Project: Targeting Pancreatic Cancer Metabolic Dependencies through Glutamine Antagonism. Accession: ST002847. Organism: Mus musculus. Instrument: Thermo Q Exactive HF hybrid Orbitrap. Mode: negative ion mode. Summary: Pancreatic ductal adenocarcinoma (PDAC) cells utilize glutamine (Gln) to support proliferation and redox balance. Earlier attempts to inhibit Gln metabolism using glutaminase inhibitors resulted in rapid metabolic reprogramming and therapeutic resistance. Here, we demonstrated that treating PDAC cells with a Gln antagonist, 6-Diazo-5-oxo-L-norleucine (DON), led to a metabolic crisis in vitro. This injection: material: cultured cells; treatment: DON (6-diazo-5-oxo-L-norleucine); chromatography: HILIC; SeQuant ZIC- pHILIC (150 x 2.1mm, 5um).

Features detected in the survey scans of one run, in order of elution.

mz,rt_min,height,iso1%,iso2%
387.0799,8.94,3.1e4,-,-
487.9715,8.94,2.7e4,-,-
128.0348,8.96,1.1e5,-,-
94.9960,8.96,1.0e5,-,-
166.0918,8.96,7.2e4,-,-
121.9935,8.96,5.9e4,-,-
91.0365,8.96,3.8e4,-,-
157.0495,8.96,3.6e4,-,-
136.9899,8.96,2.9e4,-,-
116.0930,8.99,1.6e5,-,-
135.9698,8.99,1.6e5,-,-
116.0474,8.99,1.2e5,-,-
122.1086,8.99,6.4e4,-,-
89.0414,8.99,4.6e4,-,-
122.0594,8.99,4.1e4,-,-
121.9687,8.99,3.9e4,-,-
78.0739,8.99,3.6e4,-,-
121.0809,9.03,4.7e4,-,-
171.0658,9.03,3.6e4,-,-
116.0935,9.07,1.3e5,-,-
122.0122,9.07,3.8e4,-,-
78.0849,9.07,3.0e4,-,-
487.9580,9.07,2.7e4,-,-
127.9827,9.10,1.3e5,-,-
166.0152,9.10,6.9e4,-,-
282.1695,9.10,5.7e4,-,-
281.9967,9.10,5.4e4,-,-
114.0764,9.10,4.9e4,-,-
216.9420,9.10,4.3e4,-,-
78.0856,9.12,3.5e4,-,-
206.0657,9.12,2.7e4,-,-
114.0325,9.14,1.4e5,-,-
281.9998,9.14,5.3e4,-,-
227.9055,9.14,4.4e4,-,-
91.0055,9.14,3.6e4,-,-
304.0654,9.17,1.0e5,10,-
121.9912,9.17,4.6e4,-,-
127.8961,9.17,4.2e4,-,-
78.0634,9.17,3.6e4,-,-
121.9693,9.17,3.4e4,-,-
